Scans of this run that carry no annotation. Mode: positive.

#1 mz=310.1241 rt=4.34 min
166.9559 : 100 | 100.0202 : 50 | 116.0158 : 45 | 310.1245 : 37 | 118.0310 : 33 | 223.0201 : 30 |
254.0637 : 24 | 184.9661 : 18 | 293.2118 : 17 | 197.9987 : 10 | 117.0156 : 6 | 279.0799 : 5 |
168.9550 : 5 | 82.9886 : 5 | 139.0506 : 4 | 241.0302 : 4 | 102.0182 : 4 | 224.0199 : 4

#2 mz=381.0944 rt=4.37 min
381.0980 : 100 | 233.0752 : 19 | 235.0859 : 15 | 141.0884 : 10 | 333.1639 : 10 | 181.0953 : 10 |
83.0499 : 9 | 299.9477 : 9 | 124.1228 : 8 | 221.0707 : 8 | 370.7485 : 8 | 190.9633 : 8 |
193.1207 : 7 | 257.0927 : 7 | 296.1077 : 7 | 278.2162 : 7 | 87.0416 : 7 | 121.0987 : 7

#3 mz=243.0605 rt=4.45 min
243.0605 : 100 | 105.0320 : 60 | 191.0385 : 20 | 163.0277 : 13 | 179.0008 : 11 | 181.0392 : 10 |
208.1503 : 10 | 106.0454 : 9 | 145.0172 : 9 | 183.0405 : 9 | 194.2081 : 9 | 149.0608 : 8 |
201.0977 : 8 | 107.0915 : 8 | 119.0005 : 8 | 166.0555 : 7 | 191.1359 : 7 | 121.0328 : 6

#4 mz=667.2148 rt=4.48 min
353.0997 : 100 | 337.1054 : 51 | 354.1022 : 26 | 338.1097 : 8

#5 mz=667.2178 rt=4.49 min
353.1004 : 100 | 337.1051 : 49 | 338.1094 : 14 | 354.1043 : 12 | 353.0474 : 4 | 353.2357 : 3

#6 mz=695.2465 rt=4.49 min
353.0994 : 100 | 365.1338 : 70 | 366.1411 : 39 | 351.2094 : 16 | 168.9763 : 12 | 121.0657 : 12 |
337.1021 : 10 | 354.0958 : 10 | 384.1683 : 10 | 469.0743 : 10 | 211.1315 : 10 | 199.0578 : 10 |
324.0140 : 10 | 334.2002 : 9 | 690.7410 : 9 | 447.0833 : 9 | 165.0870 : 9 | 355.1104 : 9

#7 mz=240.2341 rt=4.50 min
163.0762 : 100 | 240.2308 : 47 | 105.0329 : 34 | 164.0792 : 34 | 117.0903 : 8 | 181.0515 : 6 |
215.0296 : 5 | 153.0013 : 5 | 197.9428 : 5 | 183.1716 : 5 | 194.9864 : 5 | 196.1089 : 5 |
95.0468 : 4 | 99.0778 : 4 | 238.1274 : 4 | 125.0970 : 4 | 165.0853 : 4 | 172.9088 : 4

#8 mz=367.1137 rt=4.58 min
365.1367 : 100 | 367.1170 : 13 | 233.0824 : 6

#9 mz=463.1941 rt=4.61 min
463.1941 : 100 | 461.2210 : 11 | 461.2505 : 8 | 149.0606 : 6 | 123.0854 : 5 | 106.0420 : 5 |
336.1729 : 4 | 127.0906 : 4 | 228.1357 : 4 | 279.2074 : 4 | 366.8796 : 4 | 382.2933 : 4 |
267.1558 : 4 | 153.1245 : 4 | 170.1135 : 4 | 233.1508 : 4 | 255.1611 : 4 | 407.2733 : 3

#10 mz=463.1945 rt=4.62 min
463.1925 : 100 | 347.1085 : 14 | 461.2472 : 4 | 461.2928 : 4 | 290.1424 : 4 | 245.0287 : 3 |
425.2608 : 3 | 447.2896 : 3 | 97.0619 : 3 | 259.0938 : 3 | 444.0303 : 3 | 283.0392 : 3 |
362.2443 : 3 | 381.0640 : 3 | 190.0870 : 3 | 105.0306 : 2 | 161.0568 : 2 | 269.1802 : 2

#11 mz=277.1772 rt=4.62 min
277.1793 : 100 | 81.0676 : 11 | 275.2754 : 10 | 222.0912 : 7 | 191.1062 : 7 | 140.0218 : 6 |
193.1206 : 6 | 221.0733 : 5 | 260.1385 : 5 | 125.0959 : 5 | 133.0988 : 5 | 165.0638 : 5 |
137.0609 : 4 | 247.0840 : 4 | 249.1361 : 4 | 232.1843 : 3 | 241.0582 : 3 | 161.1193 : 3

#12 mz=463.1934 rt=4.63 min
463.1921 : 100 | 347.1145 : 12 | 461.2928 : 3 | 190.9667 : 2 | 348.1164 : 2 | 461.2385 : 2 |
277.1565 : 2 | 82.9747 : 2 | 337.1994 : 2 | 163.0803 : 2 | 298.0976 : 2 | 306.1515 : 2 |
361.6903 : 2 | 100.0501 : 2 | 347.0795 : 2 | 407.3064 : 2 | 445.2242 : 2 | 133.9653 : 1

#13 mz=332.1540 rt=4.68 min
149.0591 : 100 | 150.0633 : 12 | 105.0329 : 8 | 235.0942 : 4 | 309.0913 : 4 | 137.1020 : 4 |
271.0500 : 4 | 301.3182 : 4 | 141.0258 : 3

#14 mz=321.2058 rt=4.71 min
321.2030 : 100 | 259.2075 : 8 | 319.1805 : 8 | 319.1596 : 7 | 191.1049 : 7 | 111.1174 : 6 |
280.1665 : 6 | 199.0980 : 5 | 171.1277 : 5 | 232.9218 : 5 | 209.1586 : 5 | 207.1030 : 5 |
232.1273 : 5 | 129.0753 : 4 | 206.0925 : 4 | 238.1034 : 4 | 265.1199 : 4 | 145.1083 : 4

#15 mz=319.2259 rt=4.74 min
319.2238 : 100 | 150.0639 : 16 | 209.1513 : 13 | 97.0613 : 10 | 312.1582 : 10 | 223.1523 : 9 |
209.1172 : 9 | 301.1334 : 9 | 190.9995 : 8 | 233.0769 : 8 | 286.1148 : 8 | 219.1793 : 8 |
270.0810 : 8 | 108.0428 : 8 | 125.1000 : 8 | 127.1495 : 8 | 172.0607 : 8 | 163.0738 : 7

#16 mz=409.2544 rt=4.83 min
409.2574 : 100 | 197.0150 : 14 | 240.1054 : 12 | 105.0263 : 12 | 137.1341 : 11 | 407.1545 : 11 |
253.0807 : 9 | 158.1085 : 9 | 179.0694 : 9 | 126.0964 : 8 | 178.9748 : 8 | 126.1317 : 8 |
233.1469 : 8 | 407.2340 : 8 | 233.1229 : 7 | 95.0488 : 7 | 155.1061 : 7 | 263.0600 : 7

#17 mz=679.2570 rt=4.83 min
365.1398 : 100 | 337.1043 : 48 | 366.1357 : 19 | 338.1099 : 6 | 367.1398 : 6 | 339.1140 : 5 |
335.2209 : 3

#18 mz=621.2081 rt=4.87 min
307.0931 : 100 | 337.1059 : 27 | 308.0952 : 20 | 338.1115 : 8 | 307.0548 : 4 | 416.2458 : 4 |
381.2249 : 3 | 371.0970 : 3 | 379.1158 : 3 | 146.0947 : 3 | 227.1259 : 3

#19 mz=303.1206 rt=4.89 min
303.1224 : 100 | 149.0610 : 16 | 232.0408 : 12 | 163.0783 : 12 | 211.0967 : 12 | 261.1330 : 10 |
124.1204 : 10 | 105.0704 : 9 | 252.1322 : 9 | 138.0663 : 9 | 178.9742 : 9 | 123.1221 : 8 |
161.1284 : 8 | 147.0655 : 8 | 150.9815 : 8 | 119.0842 : 7 | 136.0869 : 7 | 238.1289 : 7

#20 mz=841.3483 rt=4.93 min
841.3517 : 100 | 781.3235 : 25 | 661.2784 : 13 | 782.3250 : 9 | 722.3110 : 9 | 721.3031 : 9 |
466.2942 : 6 | 500.6658 : 6 | 181.1020 : 5 | 279.1746 : 5 | 209.1251 : 5 | 421.2080 : 5 |
839.3242 : 5 | 363.0812 : 5 | 249.1451 : 5 | 481.2279 : 5 | 781.2651 : 5 | 783.3163 : 5

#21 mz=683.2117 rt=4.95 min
337.1061 : 100 | 369.0952 : 34 | 338.1085 : 23 | 217.0490 : 20 | 365.1353 : 15 | 370.1039 : 8 |
366.1405 : 8 | 337.2333 : 7 | 335.2199 : 6 | 681.3256 : 5 | 681.3580 : 5 | 149.0571 : 4

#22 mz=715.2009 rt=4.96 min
369.0926 : 100 | 217.0491 : 60 | 365.1353 : 37 | 366.1443 : 25 | 370.0990 : 18 | 218.0542 : 9 |
712.2813 : 7 | 367.1409 : 7 | 149.0586 : 7 | 177.1114 : 7 | 207.0596 : 6 | 365.0658 : 6 |
713.2895 : 6 | 337.1046 : 6 | 269.1631 : 6 | 371.1028 : 6 | 115.9597 : 5 | 617.3925 : 5

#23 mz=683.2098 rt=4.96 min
337.1037 : 100 | 369.0963 : 45 | 338.1122 : 16 | 365.1300 : 15 | 217.0501 : 12 | 366.1373 : 11 |
681.3486 : 11 | 335.2260 : 10 | 370.0987 : 6 | 337.2305 : 5 | 680.4750 : 5 | 366.1054 : 4 |
149.0607 : 3

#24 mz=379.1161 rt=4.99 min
379.1118 : 100 | 149.0597 : 15 | 360.3140 : 12 | 145.0472 : 9 | 152.0621 : 9 | 99.0435 : 9 |
105.0315 : 9 | 133.1002 : 9 | 179.0705 : 9 | 163.1124 : 8 | 195.1202 : 8 | 244.1223 : 8 |
243.2108 : 8 | 259.1720 : 8 | 377.2237 : 8 | 276.8526 : 7 | 157.1011 : 7 | 120.0910 : 7

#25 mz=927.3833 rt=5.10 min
927.3815 : 100 | 867.3590 : 25 | 923.0129 : 20 | 924.0208 : 8 | 807.3439 : 8 | 868.3558 : 8 |
627.2723 : 7 | 425.2329 : 5 | 687.3065 : 5 | 808.3483 : 5 | 247.1462 : 4 | 117.0721 : 4 |
747.3290 : 3 | 306.1900 : 3 | 688.3069 : 3 | 193.0992 : 3 | 566.9633 : 3 | 869.3589 : 3

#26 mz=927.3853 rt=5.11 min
927.3835 : 100 | 867.3609 : 21 | 923.0145 : 15 | 924.0237 : 11 | 868.3586 : 11 | 365.2121 : 9 |
807.3521 : 8 | 567.2579 : 7 | 628.2822 : 5 | 687.2919 : 4 | 305.1873 : 4 | 507.2325 : 3 |
808.3436 : 3 | 157.1061 : 3 | 206.1103 : 3 | 747.3154 : 3 | 627.2728 : 3 | 147.0813 : 3

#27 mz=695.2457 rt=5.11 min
381.1313 : 100 | 382.1358 : 25 | 337.1050 : 20 | 338.1093 : 10 | 383.1382 : 7

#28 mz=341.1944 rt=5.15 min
341.1930 : 100 | 163.0750 : 99 | 105.0330 : 21 | 339.1080 : 12 | 127.0348 : 6 | 247.0827 : 6 |
83.0508 : 5 | 137.0014 : 5 | 148.0981 : 5 | 280.1924 : 5 | 160.9875 : 4 | 193.0956 : 4 |
137.0932 : 4 | 151.1157 : 4 | 297.1610 : 4 | 149.0593 : 4 | 181.0930 : 4 | 190.0011 : 4

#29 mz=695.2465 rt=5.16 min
381.1315 : 100 | 337.1056 : 26 | 382.1330 : 22 | 383.1324 : 6 | 338.1061 : 5 | 341.1996 : 4

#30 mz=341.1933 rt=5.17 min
341.1932 : 100 | 163.0744 : 42 | 105.0330 : 15 | 164.0768 : 5 | 339.2581 : 5 | 200.0929 : 4 |
285.1358 : 4 | 323.2713 : 4 | 339.1812 : 4 | 167.1477 : 4 | 101.0228 : 3 | 249.7487 : 3 |
328.1346 : 3 | 135.0842 : 3 | 206.0826 : 3 | 317.0602 : 3 | 105.0677 : 3 | 269.1333 : 3

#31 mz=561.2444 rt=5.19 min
561.2387 : 100 | 441.2086 : 29 | 501.2259 : 18 | 149.0610 : 14 | 183.0726 : 11 | 559.3016 : 10 |
165.0804 : 10 | 229.0735 : 9 | 227.1312 : 9 | 243.1187 : 9 | 287.1147 : 8 | 558.6956 : 8 |
162.0208 : 8 | 335.1850 : 8 | 321.1590 : 7 | 197.0780 : 7 | 336.0878 : 7 | 445.2360 : 7

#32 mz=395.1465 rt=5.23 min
395.1494 : 100 | 393.1331 : 67 | 393.2182 : 18 | 357.2091 : 17 | 379.3157 : 16 | 261.1065 : 13 |
86.0704 : 10 | 237.1498 : 10 | 286.9726 : 10 | 393.2469 : 10 | 290.1483 : 9 | 251.1906 : 9 |
227.0535 : 8 | 270.2061 : 8 | 325.8538 : 8 | 163.1491 : 8 | 197.0083 : 8 | 267.0144 : 8

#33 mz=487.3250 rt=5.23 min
487.3199 : 100 | 485.2755 : 13 | 270.9178 : 12 | 384.1877 : 10 | 172.9529 : 9 | 261.1074 : 8 |
233.0654 : 8 | 208.9711 : 7 | 120.0861 : 7 | 375.2852 : 7 | 335.1240 : 6 | 314.2773 : 6 |
259.0942 : 6 | 467.2384 : 6 | 278.2258 : 6 | 291.9276 : 6 | 173.1013 : 6 | 317.2225 : 6

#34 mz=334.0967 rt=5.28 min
149.0595 : 100 | 150.0630 : 15 | 334.0972 : 13 | 105.0328 : 9

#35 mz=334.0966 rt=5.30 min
149.0597 : 100 | 334.0974 : 28 | 105.0329 : 14 | 150.0631 : 14 | 197.0126 : 4 | 215.0227 : 4

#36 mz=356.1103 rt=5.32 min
149.0595 : 100 | 356.1105 : 36 | 105.0324 : 17 | 311.0816 : 5 | 179.0010 : 5 | 197.0120 : 4

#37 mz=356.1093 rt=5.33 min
149.0603 : 100 | 356.1114 : 38 | 105.0333 : 16 | 311.0809 : 7 | 208.0613 : 7 | 215.0208 : 6 |
150.0617 : 5 | 312.0794 : 5 | 197.0079 : 4 | 337.2347 : 4 | 179.0013 : 4 | 285.0656 : 3

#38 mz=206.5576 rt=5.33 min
105.0325 : 100 | 197.0142 : 24 | 195.0533 : 18 | 150.9841 : 16 | 204.0554 : 16 | 165.1146 : 12 |
160.9922 : 11 | 178.9991 : 10 | 106.0366 : 9 | 186.0409 : 7 | 187.1848 : 7 | 124.0772 : 6 |
135.9700 : 5 | 77.0394 : 5 | 88.9662 : 5 | 119.0871 : 5 | 116.9989 : 4 | 136.9851 : 4

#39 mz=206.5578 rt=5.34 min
105.0323 : 100 | 197.0125 : 26 | 195.0506 : 22 | 204.0539 : 15 | 195.0114 : 14 | 148.0866 : 12 |
165.1129 : 12 | 178.9969 : 11 | 160.9921 : 10 | 150.9887 : 8 | 168.9924 : 7 | 151.0744 : 7 |
182.1152 : 6 | 77.0367 : 6 | 199.0220 : 6 | 166.1108 : 5 | 166.9900 : 5 | 149.0991 : 5

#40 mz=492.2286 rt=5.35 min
334.0976 : 100 | 149.0600 : 18 | 335.0991 : 11 | 475.1073 : 8 | 105.0326 : 8 | 197.0122 : 6 |
215.0230 : 5 | 371.0806 : 4 | 179.0017 : 4 | 160.9922 : 3

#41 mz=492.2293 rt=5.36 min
334.0977 : 100 | 149.0601 : 22 | 335.0997 : 10 | 475.1069 : 8 | 105.0334 : 8 | 197.0126 : 7 |
215.0233 : 5 | 371.0807 : 4 | 179.0005 : 4 | 285.0687 : 3

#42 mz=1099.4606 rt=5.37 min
1099.4619 : 100 | 979.4234 : 6 | 1039.4398 : 6 | 920.4047 : 6 | 357.2227 : 4 | 919.3865 : 4 |
1040.4418 : 4 | 477.2548 : 3 | 981.4244 : 3 | 860.3795 : 3 | 181.0995 : 3 | 799.3571 : 3 |
980.4031 : 3 | 1095.4766 : 3 | 537.2896 : 2 | 679.3196 : 2 | 167.0895 : 2 | 417.2423 : 2

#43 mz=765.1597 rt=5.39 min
451.0468 : 100 | 469.0550 : 49 | 452.0533 : 29 | 347.0182 : 18 | 242.9940 : 17 | 471.0592 : 17 |
149.0616 : 15 | 470.0780 : 13 | 451.0973 : 12 | 449.0016 : 12 | 451.5448 : 12 | 338.1083 : 11 |
455.1788 : 10 | 667.3422 : 10 | 667.3087 : 10 | 470.0494 : 10 | 353.2024 : 9 | 669.3275 : 9

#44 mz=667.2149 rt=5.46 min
337.1048 : 100 | 338.1081 : 17 | 373.2261 : 11 | 353.0993 : 10 | 339.2512 : 10 | 233.0801 : 7 |
391.2359 : 4 | 339.1088 : 3 | 355.2154 : 3

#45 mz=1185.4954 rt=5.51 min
1185.4938 : 100 | 1125.4595 : 11 | 1065.4528 : 10 | 1005.4280 : 9 | 1126.4862 : 6 | 1066.4784 : 5 |
645.2936 : 4 | 1006.4297 : 4 | 945.4053 : 4 | 563.3002 : 4 | 503.2933 : 3 | 1127.4603 : 3 |
885.3931 : 3 | 1005.4970 : 3 | 1067.4675 : 3 | 165.0703 : 2 | 1128.4891 : 2 | 825.3518 : 2

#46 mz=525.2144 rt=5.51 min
305.1019 : 100 | 261.1085 : 68 | 157.0808 : 65 | 409.1333 : 36 | 149.0592 : 34 | 403.1741 : 32 |
522.5983 : 28 | 404.1810 : 28 | 150.0655 : 23 | 163.0755 : 23 | 410.1266 : 23 | 175.1106 : 21 |
105.0305 : 19 | 493.0956 : 19 | 161.1360 : 18 | 287.1018 : 17 | 177.8961 : 17 | 409.1965 : 16

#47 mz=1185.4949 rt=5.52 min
1185.4965 : 100 | 1126.4692 : 12 | 1125.4664 : 12 | 1065.4755 : 10 | 1066.4548 : 8 | 885.3837 : 6 |
1006.4255 : 5 | 1005.4288 : 4 | 1067.4680 : 4 | 383.2348 : 4 | 237.1229 : 4 | 503.2760 : 4 |
945.4221 : 3 | 946.4697 : 3 | 946.4035 : 3 | 218.1121 : 3 | 765.3382 : 3 | 195.1083 : 3

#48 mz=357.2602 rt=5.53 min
357.2624 : 100 | 163.0756 : 16 | 105.0336 : 6 | 355.2809 : 5 | 160.0659 : 5 | 296.0988 : 3 |
167.1116 : 3 | 169.0538 : 3 | 243.2175 : 3 | 315.1097 : 3 | 137.0955 : 3 | 142.1633 : 3 |
93.0705 : 3 | 235.0803 : 3 | 213.0471 : 3 | 117.0854 : 3 | 127.1092 : 3 | 107.0877 : 2

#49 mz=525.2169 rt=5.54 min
305.0983 : 100 | 409.1240 : 59 | 253.1364 : 56 | 149.0617 : 35 | 403.1765 : 35 | 261.1013 : 22 |
139.0730 : 22 | 337.2224 : 22 | 404.1765 : 22 | 173.1401 : 20 | 287.1009 : 20 | 523.0482 : 20 |
121.0637 : 20 | 410.1237 : 20 | 306.1084 : 19 | 367.1747 : 18 | 189.0166 : 17 | 515.1518 : 17

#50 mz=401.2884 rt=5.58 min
401.2869 : 100 | 345.1476 : 3 | 295.2072 : 2 | 391.1648 : 2 | 399.1363 : 1 | 223.0611 : 1 |
181.0638 : 1 | 156.0015 : 1 | 219.1076 : 1 | 346.1428 : 1 | 186.0849 : 1 | 283.0600 : 1 |
302.1807 : 1 | 148.0380 : 1 | 215.0137 : 1 | 221.0308 : 1 | 182.1173 : 1 | 241.1310 : 1

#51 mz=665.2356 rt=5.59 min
351.1204 : 100 | 337.1039 : 70 | 352.1233 : 23 | 338.1060 : 15 | 353.1271 : 6

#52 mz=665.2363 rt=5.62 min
351.1213 : 100 | 337.1050 : 82 | 352.1226 : 20 | 338.1074 : 16 | 353.1284 : 3

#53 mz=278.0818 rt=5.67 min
278.0827 : 100 | 105.0317 : 46 | 149.0579 : 36 | 215.0242 : 32 | 197.0142 : 23 | 163.0247 : 16 |
178.9995 : 15 | 267.0562 : 14 | 113.0589 : 14 | 239.1070 : 10 | 246.9221 : 10 | 77.0327 : 9 |
160.0657 : 9 | 181.0413 : 8 | 226.0650 : 8 | 106.0293 : 8 | 154.0788 : 8 | 160.9854 : 7

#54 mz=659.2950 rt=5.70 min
345.1795 : 100 | 346.1857 : 19 | 337.1044 : 15 | 338.1069 : 9 | 289.1158 : 5 | 365.1402 : 3

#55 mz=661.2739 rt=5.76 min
347.1604 : 100 | 337.1035 : 47 | 345.1812 : 23 | 348.1697 : 13 | 235.0355 : 9 | 291.0963 : 8 |
347.1236 : 6 | 365.1299 : 6 | 346.1826 : 5 | 659.4059 : 5 | 366.1448 : 5 | 625.0742 : 4 |
294.0454 : 4 | 656.8757 : 4 | 337.8555 : 4 | 645.4453 : 4 | 349.1653 : 3 | 359.8795 : 3

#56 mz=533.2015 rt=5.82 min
362.1275 : 100 | 503.1375 : 19 | 163.0757 : 17 | 105.0331 : 15 | 363.1321 : 12 | 504.1400 : 7 |
197.0141 : 4 | 215.0229 : 3

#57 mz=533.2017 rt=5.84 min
362.1287 : 100 | 503.1376 : 18 | 105.0331 : 15 | 163.0759 : 13 | 363.1312 : 13 | 504.1395 : 7 |
531.3601 : 4 | 179.0003 : 4 | 521.1474 : 4 | 197.0139 : 3

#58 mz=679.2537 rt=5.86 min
337.1050 : 100 | 365.1367 : 69 | 338.1077 : 22 | 366.1411 : 15 | 339.1090 : 3 | 676.4055 : 3

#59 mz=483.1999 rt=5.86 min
483.1964 : 100 | 313.2722 : 16 | 481.2289 : 15 | 311.2605 : 13 | 311.2299 : 8 | 480.2925 : 8 |
121.0660 : 7 | 480.2177 : 7 | 242.2869 : 7 | 233.0790 : 7 | 339.2844 : 7 | 313.2292 : 6 |
175.1130 : 6 | 462.3170 : 6 | 359.1897 : 6 | 173.1308 : 5 | 242.1255 : 5 | 427.1223 : 5

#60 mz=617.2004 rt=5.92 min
617.1988 : 100 | 149.0573 : 19 | 540.0047 : 18 | 362.1294 : 16 | 193.1181 : 15 | 90.0637 : 15 |
175.1273 : 13 | 195.0952 : 13 | 242.2911 : 12 | 615.3976 : 12 | 589.3390 : 12 | 444.1578 : 12 |
614.3964 : 11 | 584.4125 : 11 | 463.8187 : 11 | 219.0943 : 10 | 365.1324 : 10 | 232.1306 : 9

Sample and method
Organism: Homo sapiens
MS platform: maXis
Material: feces
Title: Danone fermentation study
Repository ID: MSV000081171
